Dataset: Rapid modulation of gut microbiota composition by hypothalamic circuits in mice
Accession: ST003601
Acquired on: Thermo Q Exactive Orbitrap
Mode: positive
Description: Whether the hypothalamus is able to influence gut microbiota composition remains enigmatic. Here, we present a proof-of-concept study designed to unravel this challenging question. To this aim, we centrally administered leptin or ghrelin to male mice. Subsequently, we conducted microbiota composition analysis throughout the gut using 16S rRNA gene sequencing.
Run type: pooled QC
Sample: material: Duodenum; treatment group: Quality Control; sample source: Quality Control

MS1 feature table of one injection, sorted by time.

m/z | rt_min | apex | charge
114.128 | 5.83 | 3.7e5 | -
206.048 | 5.83 | 3.4e5 | -
492.186 | 5.83 | 3.2e5 | -
176.128 | 5.83 | 3.1e5 | -
410.104 | 5.83 | 2.9e5 | -
536.324 | 5.83 | 2.7e5 | 1
228.159 | 5.83 | 8.3e4 | -
130.123 | 5.83 | 8.1e4 | -
251.069 | 5.83 | 5.3e4 | -
523.337 | 5.83 | 4.5e4 | -
480.277 | 5.89 | 1.3e6 | 1
288.217 | 5.89 | 1.3e6 | 1
498.288 | 5.89 | 9.6e5 | 1
88.111 | 5.89 | 4.6e5 | -
384.274 | 5.89 | 4.3e5 | 1
156.138 | 5.89 | 4.3e5 | -
174.149 | 5.89 | 4.3e5 | -
190.050 | 5.89 | 3.0e5 | -
264.159 | 5.89 | 2.6e5 | -
231.170 | 5.89 | 8.3e4 | -
534.361 | 5.89 | 5.8e4 | -
478.315 | 5.89 | 5.6e4 | 1
126.021 | 5.89 | 4.3e4 | -
116.107 | 5.94 | 1.1e6 | -
593.333 | 5.94 | 4.7e5 | 1
124.087 | 5.94 | 1.6e5 | -
208.154 | 5.94 | 1.4e5 | -
771.380 | 5.94 | 8.0e4 | 1
112.112 | 5.94 | 7.3e4 | -
143.118 | 5.94 | 4.8e4 | -
129.110 | 5.99 | 2.4e5 | -
89.109 | 5.99 | 1.7e5 | -
145.133 | 5.99 | 1.4e5 | -
142.122 | 5.99 | 1.3e5 | -
125.107 | 5.99 | 9.9e4 | -
654.381 | 5.99 | 9.3e4 | 1
144.102 | 5.99 | 7.8e4 | -
92.002 | 5.99 | 6.4e4 | -
216.159 | 5.99 | 4.4e4 | -
328.321 | 6.05 | 1.2e6 | 1
158.154 | 6.05 | 1.1e6 | -
496.272 | 6.05 | 6.8e5 | -
519.310 | 6.05 | 2.5e5 | -
277.155 | 6.05 | 4.9e4 | -
506.278 | 6.11 | 8.5e5 | -
529.294 | 6.11 | 8.0e5 | -
548.336 | 6.11 | 6.7e5 | -
118.086 | 6.11 | 5.6e5 | -
67.042 | 6.11 | 2.8e5 | -
408.310 | 6.11 | 1.8e5 | -
314.305 | 6.11 | 8.1e4 | -
198.095 | 6.11 | 4.9e4 | -
316.223 | 6.11 | 4.6e4 | -
142.123 | 6.16 | 7.9e5 | 1
282.279 | 6.16 | 7.3e5 | 1
180.102 | 6.16 | 3.4e5 | -
205.082 | 6.16 | 3.1e5 | -
645.302 | 6.16 | 2.4e5 | -
216.102 | 6.16 | 1.7e5 | -
149.107 | 6.16 | 1.6e5 | -
391.197 | 6.16 | 1.4e5 | -
343.197 | 6.16 | 1.3e5 | -
330.238 | 6.16 | 1.1e5 | -
329.181 | 6.16 | 9.5e4 | -
471.354 | 6.16 | 8.9e4 | -
555.314 | 6.16 | 8.2e4 | -
322.175 | 6.16 | 4.0e4 | -
144.138 | 6.21 | 1.3e6 | 1
298.274 | 6.21 | 5.6e5 | 1
200.164 | 6.21 | 4.5e5 | -
149.149 | 6.21 | 2.1e5 | -
249.108 | 6.21 | 1.6e5 | -
280.263 | 6.21 | 8.1e4 | -
316.320 | 6.21 | 5.4e4 | -
456.332 | 6.27 | 8.3e5 | 1
761.302 | 6.27 | 6.3e5 | 1
60.045 | 6.27 | 5.7e5 | -
286.274 | 6.27 | 5.2e5 | -
263.142 | 6.27 | 3.1e5 | -
83.081 | 6.27 | 2.8e5 | -
250.143 | 6.27 | 2.4e5 | -
661.322 | 6.27 | 2.1e5 | -
574.313 | 6.27 | 1.8e5 | -
246.108 | 6.27 | 1.7e5 | -
130.109 | 6.27 | 1.2e5 | -
550.351 | 6.27 | 6.9e4 | -
424.342 | 6.27 | 5.7e4 | -
383.228 | 6.27 | 4.5e4 | -
414.234 | 6.27 | 4.4e4 | -
81.065 | 6.27 | 3.8e4 | -
100.076 | 6.32 | 1.4e6 | -
430.316 | 6.32 | 1.2e6 | 1
358.258 | 6.32 | 1.1e6 | 1
454.316 | 6.32 | 9.1e5 | 1
286.201 | 6.32 | 3.5e5 | -
350.207 | 6.32 | 1.8e5 | -
476.301 | 6.32 | 1.7e5 | -
416.300 | 6.32 | 1.6e5 | -
213.123 | 6.32 | 1.6e5 | -
442.316 | 6.32 | 1.1e5 | -
